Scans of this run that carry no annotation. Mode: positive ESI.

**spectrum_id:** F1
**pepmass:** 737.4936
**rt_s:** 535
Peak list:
99.0782  3.4
133.0783  3.4
177.1101  3.7
262.2531  3.5
283.2664  4.2
307.2611  11.8
308.2630  6.3
309.2798  16.2
310.2829  5.5
323.2565  4.1
734.3604  3.1
734.5565  3.0
735.0141  5.4
735.4705  6.6
735.5267  9.6
735.7122  3.0
735.9783  5.0
737.4921  100.0

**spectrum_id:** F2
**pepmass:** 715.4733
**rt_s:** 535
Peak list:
81.0293  7.5
99.0774  7.3
283.2558  9.4
297.1565  7.8
307.2607  25.2
309.2766  38.9
310.2804  17.1
370.2571  6.5
532.6937  6.0
699.2057  6.0
711.9716  8.7
712.4604  6.1
712.5164  7.5
712.9836  8.0
713.3984  6.0
713.4644  18.1
713.5084  17.2
715.4791  100.0

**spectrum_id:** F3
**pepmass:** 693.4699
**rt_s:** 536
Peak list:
133.0940  6.7
167.1421  6.9
200.7925  6.9
283.2687  16.7
307.2640  21.5
309.2796  42.8
310.2784  12.5
581.2968  7.6
656.5367  6.9
673.9622  12.0
689.8173  6.9
690.5558  7.2
690.9756  14.3
691.3259  8.5
691.4468  9.2
691.4860  15.7
691.9487  18.0
693.4677  100.0

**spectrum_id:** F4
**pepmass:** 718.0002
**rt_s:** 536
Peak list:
283.2667  4.0
307.2627  9.9
309.2773  11.3
310.2820  5.6
323.2542  4.4
613.7719  3.9
714.4651  14.7
714.9777  11.0
715.4797  100.0
715.5349  36.3
715.9828  87.0
716.0844  4.2
716.4778  40.8
717.9911  3.5

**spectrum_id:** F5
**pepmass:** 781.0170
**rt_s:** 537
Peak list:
95.0840  9.0
109.0981  19.1
243.9922  9.5
262.1984  14.3
307.2647  8.5
309.2841  29.4
311.1461  8.8
323.2559  15.6
736.4848  11.1
770.0258  10.8
777.4858  11.3
777.5417  16.6
777.5968  14.8
778.0435  33.7
778.5229  18.1
779.0040  9.5
779.0430  16.6
781.0106  100.0

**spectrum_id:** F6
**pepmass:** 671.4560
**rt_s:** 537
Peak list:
117.0882  8.0
157.1265  7.3
283.2122  7.5
283.2569  8.6
307.2578  9.1
308.2671  14.2
309.2788  19.3
378.2688  6.9
445.2435  8.2
513.3447  7.5
606.4196  11.3
667.9487  8.6
668.4520  11.1
669.3704  7.7
669.4515  7.7
669.4846  11.1
669.9254  9.1
671.4488  100.0

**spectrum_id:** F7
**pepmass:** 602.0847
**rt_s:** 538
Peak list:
81.0306  20.5
117.0920  22.6
172.1455  10.4
175.1285  12.8
185.1179  17.3
244.1582  18.1
260.2263  10.6
317.1737  9.3
329.6843  9.6
331.2298  10.1
389.2519  12.8
411.3611  100.0
412.3694  36.7
421.2441  8.8
427.3291  9.3
437.7845  9.3
469.1534  9.8
507.3982  11.4

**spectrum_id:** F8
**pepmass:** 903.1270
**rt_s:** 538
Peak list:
173.0810  8.4
227.2409  6.0
230.1162  7.8
237.1313  6.0
307.2610  6.8
309.2802  15.9
737.4854  8.2
760.5058  6.1
898.5298  6.8
899.1146  9.2
899.5712  7.0
899.6689  17.6
900.2231  6.5
900.5947  11.9
900.6498  11.9
901.1263  9.6
901.6232  29.5
903.1244  100.0

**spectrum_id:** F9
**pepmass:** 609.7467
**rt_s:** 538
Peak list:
107.9609  14.7
137.0544  16.1
285.2026  12.8
323.0954  19.3
329.2342  21.1
409.1940  16.5
412.4041  13.8
418.2845  12.8
446.3027  15.1
447.2934  17.4
449.3711  12.8
588.5206  17.4
589.8029  14.2
606.4378  35.8
606.8821  15.1
607.4110  22.0
607.4838  18.4
609.7468  100.0

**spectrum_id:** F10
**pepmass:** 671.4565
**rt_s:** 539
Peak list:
117.0927  8.0
158.1208  5.1
199.1351  5.1
251.0981  6.3
265.1445  6.1
307.2581  10.4
308.2391  5.7
309.2754  10.0
310.2793  11.8
411.3537  7.6
493.0119  5.5
504.3404  5.4
651.4576  4.9
667.9515  5.2
668.4677  7.3
669.4410  11.5
669.9410  7.0
671.4540  100.0

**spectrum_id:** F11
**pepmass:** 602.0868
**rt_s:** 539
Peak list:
214.1389  7.1
244.1697  5.2
247.8370  6.5
253.0460  6.0
317.1744  8.1
411.3628  100.0
412.3676  41.1
413.3684  6.8
415.9483  5.6
421.2206  6.5
435.2520  5.3
486.3389  9.5
493.2751  5.5
598.8933  7.4
599.3993  6.9
599.4730  9.5
599.7277  9.5
600.3900  13.7

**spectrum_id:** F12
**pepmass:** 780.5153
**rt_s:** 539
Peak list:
117.0896  13.8
175.1328  22.0
195.1486  11.4
267.1780  10.6
299.2744  10.3
309.2824  11.7
310.2758  16.4
466.8169  11.1
692.9677  11.1
693.4716  25.2
693.9772  18.3
699.4446  11.7
715.4785  13.0
777.5580  24.7
777.6055  15.6
778.4849  14.1
778.5378  17.5
780.5214  100.0

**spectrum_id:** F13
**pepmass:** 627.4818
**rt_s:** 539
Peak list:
179.1191  5.2
248.9767  7.4
331.9541  17.8
478.0063  6.0
479.9956  5.3
497.9909  5.3
542.0126  12.9
623.0295  5.5
624.0332  77.0
624.1023  6.8
624.4189  7.0
624.4697  7.4
624.9599  5.7
625.0383  30.1
625.3210  12.5
625.4635  6.1
625.8821  8.9
627.4784  100.0

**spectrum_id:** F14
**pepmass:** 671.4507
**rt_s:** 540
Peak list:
89.0584  16.6
95.0831  14.0
125.1044  11.4
133.0917  9.9
149.1310  12.2
163.1108  9.9
177.1109  16.9
245.2293  13.4
273.1716  14.3
307.2618  30.6
309.2781  17.8
311.2948  11.1
411.3630  10.8
610.9135  9.9
668.4512  11.7
669.4841  14.3
669.6843  11.4
671.4550  100.0

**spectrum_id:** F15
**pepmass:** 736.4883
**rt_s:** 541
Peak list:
135.0742  15.6
161.1308  10.7
195.1496  12.7
253.1622  10.7
278.9300  11.1
279.2313  11.1
307.2669  10.7
309.2788  25.7
322.1691  11.4
323.2628  15.0
696.4029  13.7
718.4607  16.3
722.8954  15.0
732.9946  13.0
733.9951  26.7
734.4805  12.7
734.5078  17.6
736.4933  100.0

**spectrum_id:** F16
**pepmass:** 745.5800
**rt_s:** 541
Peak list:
117.0876  4.1
177.1107  4.2
283.9297  5.0
309.2754  6.8
489.3207  4.7
505.3255  4.9
553.8309  4.3
563.4240  3.9
684.9055  3.9
715.4918  6.0
741.4996  5.2
742.4861  4.0
742.5350  8.1
743.2679  4.2
743.4835  8.1
743.5663  33.3
743.9789  5.3
745.5789  100.0

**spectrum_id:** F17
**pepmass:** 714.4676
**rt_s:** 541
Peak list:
175.1451  7.3
249.9112  5.6
267.1813  6.0
273.1798  5.2
289.1663  5.8
305.2551  5.8
307.2618  9.4
309.2889  8.6
310.2788  6.3
323.2590  7.9
516.8494  5.3
679.4411  7.3
709.4562  5.6
711.5756  7.1
711.9943  11.6
712.4906  11.9
712.9583  14.4
714.4713  100.0

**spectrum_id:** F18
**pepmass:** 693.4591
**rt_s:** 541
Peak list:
109.1003  9.6
186.1219  5.8
196.0673  5.6
236.1667  5.4
245.2233  5.8
309.2808  20.2
320.7744  5.9
323.2764  9.9
524.2385  6.1
593.3788  7.9
621.4010  5.8
674.4807  5.9
690.4661  5.6
690.9822  8.8
691.0138  7.0
691.4809  20.0
691.6326  6.7
693.4641  100.0

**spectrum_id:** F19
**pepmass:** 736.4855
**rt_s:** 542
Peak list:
101.0676  6.6
115.0682  6.0
133.0858  9.0
237.1406  11.2
283.2630  7.3
309.2792  20.3
323.2635  8.6
658.9256  6.6
679.1114  9.9
725.5160  6.0
732.4773  6.4
733.0130  9.3
733.4950  19.4
733.5737  7.1
733.9807  10.3
734.4968  11.4
734.5569  10.1
736.4811  100.0

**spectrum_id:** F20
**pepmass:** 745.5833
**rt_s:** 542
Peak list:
117.0914  13.6
157.1034  5.7
221.1864  4.1
263.2377  4.4
283.2694  7.6
307.2509  3.5
309.2805  4.3
323.2592  5.1
690.4200  4.0
702.9775  4.0
715.0129  3.6
742.2366  4.1
742.4998  9.4
742.6013  3.6
742.9551  6.0
743.5555  19.2
743.9988  5.5
745.5837  100.0

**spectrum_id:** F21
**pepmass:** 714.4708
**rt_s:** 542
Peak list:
85.1025  7.3
133.1086  7.7
143.0786  7.5
177.1610  6.9
205.1964  6.5
233.1597  6.9
307.2627  10.9
309.2776  15.9
323.2641  9.2
325.2775  10.6
690.4315  7.1
710.5202  7.1
711.4032  7.3
711.4377  9.2
711.4912  9.2
711.5623  9.2
712.4783  9.4
714.4691  100.0

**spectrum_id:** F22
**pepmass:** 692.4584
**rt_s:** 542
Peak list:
99.0752  14.4
109.1006  18.7
115.0718  13.6
119.0844  14.4
145.1199  16.3
181.1588  14.0
283.2604  24.5
307.2650  15.2
309.2819  36.6
310.2842  16.3
363.1996  13.6
415.2960  13.6
456.2708  15.6
681.4581  14.8
689.4925  32.7
689.5377  14.0
690.4837  37.0
692.4606  100.0

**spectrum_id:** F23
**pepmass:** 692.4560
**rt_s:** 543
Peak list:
117.0915  20.4
123.0868  8.1
145.1088  7.9
243.1475  7.6
307.2652  12.3
309.2803  37.7
325.2123  7.6
336.8687  8.3
453.2819  8.3
487.9838  9.0
673.5208  9.0
688.7161  7.6
689.4855  13.9
690.4252  10.7
690.4775  20.8
690.5418  9.5
690.8790  13.2
692.4627  100.0

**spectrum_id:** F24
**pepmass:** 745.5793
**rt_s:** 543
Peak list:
135.1294  4.1
284.2739  4.4
309.2749  6.3
339.2247  4.2
347.9910  4.8
489.2829  4.1
493.6531  3.8
585.1088  4.0
715.4807  5.1
717.6896  4.2
741.4219  4.4
741.4918  7.0
742.5242  6.5
742.9357  4.5
742.9705  4.0
743.4954  9.9
743.5643  10.7
745.5805  100.0

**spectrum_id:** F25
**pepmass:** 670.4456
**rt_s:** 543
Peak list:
83.0829  14.7
90.9758  13.8
159.1243  14.3
168.9912  14.3
175.1470  14.3
283.2686  13.8
307.2657  16.6
309.2751  18.4
314.2697  15.7
341.1885  13.4
380.2271  14.3
402.2574  17.1
629.3971  17.5
667.4917  14.7
668.1008  14.7
668.4611  18.9
668.7433  20.3
670.4421  100.0

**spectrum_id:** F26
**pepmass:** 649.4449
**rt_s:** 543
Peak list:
75.0396  11.2
101.1019  10.1
177.1218  8.0
186.1194  9.2
197.0884  14.7
237.1892  8.9
245.2416  10.1
305.8343  10.1
309.2797  27.0
313.2008  10.3
340.9755  9.8
448.3299  8.6
603.3865  8.9
633.4687  10.9
645.9356  15.8
646.5406  12.1
647.4462  29.3
649.4404  100.0

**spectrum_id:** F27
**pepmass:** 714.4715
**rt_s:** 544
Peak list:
108.0874  7.7
116.0442  7.5
117.0914  8.0
207.1459  8.9
215.1464  8.4
259.1558  10.2
265.2592  8.6
272.1831  7.7
299.1404  8.2
309.2713  14.8
323.2564  9.7
711.4512  8.4
711.5070  12.2
712.0010  9.7
712.0709  9.3
712.3721  7.7
712.4841  16.1
714.4728  100.0

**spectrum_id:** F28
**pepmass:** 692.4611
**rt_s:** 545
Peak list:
125.0809  5.8
168.1278  6.5
190.8981  11.3
265.8599  6.7
286.0114  6.5
299.3022  6.1
309.2534  5.2
309.2828  12.5
409.2747  5.6
419.8212  5.8
508.8538  6.1
513.3604  7.3
638.4940  7.1
689.4605  9.9
689.5326  7.5
689.7507  6.9
690.4517  12.5
692.4572  100.0

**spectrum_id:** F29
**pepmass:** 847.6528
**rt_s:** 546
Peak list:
117.0922  11.6
140.9619  9.2
283.2703  14.7
325.2794  8.3
395.3755  7.3
567.8814  8.3
674.4340  7.3
760.5011  12.3
835.5636  9.2
843.5232  10.5
844.0490  21.3
844.5567  29.9
845.0521  40.4
845.5273  14.1
845.5623  18.2
845.6315  37.6
846.0595  14.7
847.6454  100.0

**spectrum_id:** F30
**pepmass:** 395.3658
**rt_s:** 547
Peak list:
81.0701  6.6
83.0826  9.0
85.1011  6.2
119.0848  10.9
131.0680  6.4
131.0835  9.0
133.1021  12.6
134.1056  8.3
145.0999  6.8
147.1150  6.2
158.1016  7.0
159.1174  7.9
195.1149  7.2
213.1640  8.9
247.2789  8.3
297.2554  7.0
393.2112  15.6
395.3690  100.0

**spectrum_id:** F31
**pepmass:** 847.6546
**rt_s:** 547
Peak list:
99.0761  7.3
217.1082  8.1
228.2115  6.9
321.2347  11.2
593.4589  7.1
619.4402  9.2
641.8912  8.5
677.4614  9.2
730.1157  7.9
737.0132  7.1
843.5246  19.2
843.8942  9.0
844.0521  10.6
844.5578  15.0
845.0672  14.0
845.5674  20.6
845.6185  25.0
847.6528  100.0

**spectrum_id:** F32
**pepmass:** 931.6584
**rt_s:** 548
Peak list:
97.0995  32.3
125.0598  33.3
127.1480  43.0
161.0675  40.9
241.1804  46.2
309.2730  52.7
511.2970  40.9
758.4259  32.3
848.6036  51.6
849.0584  32.3
879.9730  41.9
921.6050  34.4
928.6630  73.1
928.7234  37.6
929.5957  47.3
929.6694  100.0
929.9492  36.6
930.0982  36.6

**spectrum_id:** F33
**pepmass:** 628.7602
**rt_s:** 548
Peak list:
117.0927  36.0
173.0844  9.5
175.1318  15.1
232.9328  8.7
233.1693  13.5
253.8343  9.8
336.2636  8.7
495.3188  11.1
557.2736  9.3
613.4750  9.5
619.4138  12.7
625.0312  16.7
625.8894  9.0
626.2736  11.4
626.4197  27.0
626.6715  11.6
626.9128  17.7
628.7570  100.0

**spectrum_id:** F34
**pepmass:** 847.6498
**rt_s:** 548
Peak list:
145.0781  5.9
165.1019  5.2
175.1303  5.8
264.1802  4.9
307.2684  6.8
311.2880  6.6
621.4155  5.2
736.4706  5.1
795.5394  5.2
844.0412  15.4
844.3425  4.9
844.5557  11.3
845.0410  11.0
845.5322  11.1
845.6345  18.7
845.9264  5.4
846.0807  8.7
847.6503  100.0

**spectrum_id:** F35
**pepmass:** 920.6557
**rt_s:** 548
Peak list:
101.0942  70.7
214.1374  81.3
215.1468  68.0
244.1671  96.0
272.1836  92.0
273.1887  100.0
302.2055  61.3
389.2684  58.6
677.9829  58.6
789.9942  80.0
916.5897  85.4
917.5996  93.3
917.6768  80.0
918.1180  81.3
918.5823  61.3
918.6834  84.0
918.9593  84.0
919.1186  78.7

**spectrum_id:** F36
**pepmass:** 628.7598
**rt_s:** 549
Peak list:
103.0767  14.1
106.0493  8.9
107.9650  9.2
117.0931  11.3
190.9007  14.7
236.0689  8.6
267.1743  10.1
353.9756  9.2
427.3157  10.1
611.6935  10.7
625.0339  10.4
625.3779  14.4
625.4482  13.8
625.9438  17.4
626.4149  11.6
626.9366  17.1
627.0933  8.6
628.7606  100.0

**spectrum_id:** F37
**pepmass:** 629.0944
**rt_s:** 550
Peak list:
97.0637  5.5
157.1029  7.4
175.1182  7.6
186.1255  9.9
214.1342  5.7
219.1362  6.7
290.8310  5.7
302.2081  5.7
337.0879  5.8
350.3088  5.7
411.3628  5.8
465.1974  6.2
466.1642  5.7
626.9177  6.7
627.3006  14.7
627.4193  14.3
627.4707  9.0
629.0958  100.0

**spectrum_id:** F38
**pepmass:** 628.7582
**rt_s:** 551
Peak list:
89.0627  5.4
117.0912  9.9
173.0814  5.8
190.8986  10.4
215.1420  8.2
233.1737  7.5
247.1640  6.6
279.1985  5.1
292.8420  5.4
323.2664  5.4
392.2158  5.6
409.2640  7.3
527.2493  5.6
625.0568  6.5
625.4771  6.8
625.9434  16.5
626.9241  10.4
628.7596  100.0

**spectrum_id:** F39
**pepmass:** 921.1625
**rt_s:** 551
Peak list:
101.0949  25.1
115.0756  21.5
117.0886  81.3
157.1188  27.4
175.1353  19.6
186.1234  58.0
233.1734  26.0
307.2703  29.2
360.2378  20.5
789.9912  38.8
845.0790  20.5
848.0630  26.9
917.1285  100.0
917.6382  68.0
918.1429  47.0
918.6159  33.8
919.0938  26.0
919.6098  37.9

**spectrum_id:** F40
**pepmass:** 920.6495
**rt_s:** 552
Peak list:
117.0886  61.0
159.1358  13.1
186.1252  30.8
199.1301  13.4
273.1877  12.8
331.2200  12.2
332.2337  12.5
622.4284  12.8
757.4980  17.1
789.9935  25.4
834.5490  14.5
916.6249  75.8
917.1224  100.0
917.6331  63.8
918.1364  33.9
918.5824  13.1
918.6923  14.5
919.0829  23.9

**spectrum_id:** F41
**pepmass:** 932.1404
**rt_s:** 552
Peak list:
195.1417  35.2
309.2806  100.0
313.2198  40.9
582.3995  47.7
648.9822  58.0
763.6002  37.5
847.5771  83.0
850.0408  59.1
850.5690  76.2
872.8926  39.8
927.5244  36.4
928.1094  36.4
928.6609  39.8
929.6898  60.2
930.1594  39.8
930.2179  35.2
930.3087  51.2
930.5959  48.9

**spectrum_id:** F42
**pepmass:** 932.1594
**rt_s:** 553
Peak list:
134.1006  6.1
251.1795  6.7
271.1908  6.1
273.9698  6.1
309.2812  9.8
311.2936  6.1
760.5473  6.1
817.5600  6.1
847.5525  8.5
848.0651  6.5
848.5535  11.6
849.0758  21.6
928.6995  7.5
929.1567  6.4
929.6496  13.4
930.0823  8.3
930.6358  17.0
932.1496  100.0

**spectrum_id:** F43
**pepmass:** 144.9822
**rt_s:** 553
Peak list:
121.9651  100.0
131.9608  38.9
144.9827  28.3

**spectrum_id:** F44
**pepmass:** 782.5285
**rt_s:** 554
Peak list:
117.0889  66.9
127.1472  34.7
175.1296  35.6
183.2124  37.3
299.2974  66.9
307.2544  38.1
307.2915  45.8
309.2737  32.2
311.2959  53.4
323.2574  39.0
738.7485  33.9
779.0291  55.1
779.5435  46.6
779.5920  34.7
780.0206  37.3
780.5142  50.8
781.0034  45.8
782.5225  100.0

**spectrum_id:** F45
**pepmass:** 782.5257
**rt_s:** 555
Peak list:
117.0888  21.3
166.1288  18.9
175.1319  35.3
193.1431  14.7
195.1448  37.8
200.1399  15.7
233.1737  23.1
241.2535  46.5
309.2781  45.8
311.2988  31.1
325.2694  30.4
778.5447  18.5
779.5343  15.4
779.6146  18.2
780.0396  25.9
780.5313  26.2
780.5787  19.2
782.5253  100.0

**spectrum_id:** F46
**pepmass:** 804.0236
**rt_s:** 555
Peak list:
83.0831  34.4
143.0300  41.7
175.1324  54.2
195.0995  38.6
215.1444  33.3
273.1952  41.7
311.2956  45.8
397.2817  35.4
447.2946  35.4
448.2862  35.4
735.4714  39.6
800.5213  72.9
801.0829  35.4
801.1766  38.6
801.4242  35.4
801.5424  97.9
801.6092  47.9
804.0273  100.0

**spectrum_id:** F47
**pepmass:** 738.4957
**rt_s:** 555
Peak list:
131.0606  14.7
137.1030  17.0
156.0925  15.1
175.1365  17.9
291.2302  14.2
299.2398  15.6
308.2673  15.1
311.2989  28.9
393.2610  16.5
433.8163  22.5
605.9093  14.7
652.9357  15.6
719.5664  14.7
735.3882  30.7
736.0038  19.3
736.4827  41.3
736.7015  19.3
738.4993  100.0

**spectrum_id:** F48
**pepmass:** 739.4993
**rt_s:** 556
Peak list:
155.0927  7.8
175.1405  8.4
307.2079  7.8
309.2829  22.4
310.2821  18.6
311.3035  11.1
325.2777  21.3
381.3149  11.3
481.2459  8.9
495.3781  8.1
544.3096  9.7
571.0303  9.7
603.4142  8.6
711.0002  9.2
736.4921  22.4
737.0149  18.9
737.4933  100.0
737.9930  81.4

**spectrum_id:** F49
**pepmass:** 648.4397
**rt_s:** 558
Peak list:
117.0956  18.7
157.1015  11.0
166.1281  11.0
188.1427  13.4
204.1590  16.6
305.8754  12.4
351.1680  12.0
383.2648  11.7
415.3018  11.3
563.3729  13.1
565.3759  12.4
583.3869  11.3
627.0535  12.4
645.4346  39.2
646.4454  19.1
646.4733  21.2
646.7632  16.3
648.4390  100.0

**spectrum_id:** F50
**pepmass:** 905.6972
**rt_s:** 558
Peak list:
89.0588  8.2
175.1307  11.0
203.1025  8.4
309.2850  12.5
399.3116  8.9
422.2836  8.9
446.2664  8.2
824.0358  11.2
826.5618  9.9
851.9213  14.0
901.5908  11.2
902.0984  13.5
902.5812  21.9
902.6423  12.2
903.5716  11.0
903.6053  15.1
903.6747  21.9
905.7036  100.0

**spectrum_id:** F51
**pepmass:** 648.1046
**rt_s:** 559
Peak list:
108.0861  8.3
117.0879  7.2
186.1295  8.3
234.1723  8.9
235.1629  5.9
264.2676  17.6
322.1962  6.2
322.7998  6.2
450.6567  6.6
642.8672  5.7
644.4940  6.0
644.9492  11.6
645.3973  7.4
645.4421  8.7
645.9190  5.7
646.2019  5.7
646.4109  8.3
648.1068  100.0

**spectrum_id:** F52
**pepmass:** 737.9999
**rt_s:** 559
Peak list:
196.1037  13.9
233.1819  16.8
247.8254  13.9
259.2530  17.2
285.2213  15.1
309.2735  26.1
311.3029  20.6
420.2883  13.0
427.8011  13.4
480.3314  12.6
686.0474  16.8
695.4448  12.6
718.9923  12.6
734.5175  14.7
735.0131  19.3
735.5750  24.8
736.0159  21.4
737.9971  100.0

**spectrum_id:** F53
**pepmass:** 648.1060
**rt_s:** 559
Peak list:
81.0278  9.3
108.0891  6.9
111.1200  7.7
156.0950  6.6
175.1321  13.7
224.1746  11.7
257.1227  6.2
302.2061  13.5
371.2456  6.6
390.2547  8.9
551.3713  6.8
644.9423  7.5
645.4011  10.2
645.4832  11.5
645.5380  7.8
646.4410  6.8
646.4832  8.2
648.1071  100.0

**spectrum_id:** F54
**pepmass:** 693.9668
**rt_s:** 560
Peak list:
89.0573  18.1
108.0882  14.2
188.9014  12.7
190.8991  35.0
203.0492  17.7
307.2670  16.5
311.2918  21.2
323.7500  12.7
343.1625  13.8
360.2555  18.8
416.7815  13.5
508.2768  12.3
651.3690  12.7
679.4818  16.2
690.4630  28.5
691.4580  32.7
691.9572  21.5
693.9670  100.0

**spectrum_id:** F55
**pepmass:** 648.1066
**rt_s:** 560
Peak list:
81.0289  5.0
117.0893  8.9
123.0444  5.4
195.8275  5.7
247.8248  4.7
272.1793  4.8
291.2123  5.2
505.3311  6.0
506.3291  5.4
627.4290  5.1
641.1053  8.0
644.6976  8.2
644.9487  5.0
645.1807  8.0
645.4404  10.1
645.9574  5.4
646.4594  7.7
648.1096  100.0

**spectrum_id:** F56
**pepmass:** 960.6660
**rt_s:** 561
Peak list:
331.7326  6.4
618.2497  7.8
752.9489  6.2
794.5036  12.1
813.4489  6.4
830.3226  7.6
847.2186  10.0
873.0723  11.2
879.0414  6.6
880.6156  7.8
949.8914  6.4
950.1880  7.4
956.6401  6.6
957.0561  7.4
958.1562  6.6
958.6442  6.8
958.9833  6.6
960.6682  100.0

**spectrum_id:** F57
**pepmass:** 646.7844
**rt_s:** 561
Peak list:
117.0869  97.8
135.0817  65.9
157.1227  57.4
175.1355  68.1
217.1044  55.3
264.2706  95.7
281.2209  57.4
377.2174  57.4
389.2512  93.6
393.1200  59.6
573.8598  68.1
590.7237  63.8
603.9171  59.6
627.2368  70.2
643.4409  89.3
644.4395  100.0
644.6883  68.1
645.1832  59.6

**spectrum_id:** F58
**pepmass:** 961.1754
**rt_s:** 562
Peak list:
313.2261  15.3
324.1102  11.0
345.2298  10.1
592.3275  10.4
715.4832  10.1
792.5226  10.7
795.5588  11.7
822.5886  10.1
879.0655  11.4
902.0983  10.7
957.6462  17.8
957.7175  13.3
958.2241  10.1
958.6292  12.7
958.6924  29.2
959.1730  23.7
959.6708  17.8
961.1703  100.0

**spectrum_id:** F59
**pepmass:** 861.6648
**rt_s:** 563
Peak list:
85.0989  8.6
101.0936  13.8
103.0803  14.2
175.1162  10.1
215.1269  9.8
233.1738  9.6
311.3028  15.2
778.5397  10.6
779.0435  9.1
782.0363  12.3
782.5201  12.0
803.5273  14.2
803.5732  16.5
857.5552  11.8
859.1498  11.1
859.5654  20.6
859.6541  26.8
861.6619  100.0

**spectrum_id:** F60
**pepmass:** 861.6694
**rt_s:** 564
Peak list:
108.0797  6.5
137.1070  5.9
204.1484  5.3
216.1265  5.3
311.8897  6.1
337.2370  5.6
439.7966  5.9
554.2925  5.1
720.9855  5.6
781.5082  8.8
802.8726  5.4
803.2367  6.3
858.5300  7.8
858.5819  5.9
859.5761  11.5
859.6424  14.8
860.0575  7.1
861.6606  100.0
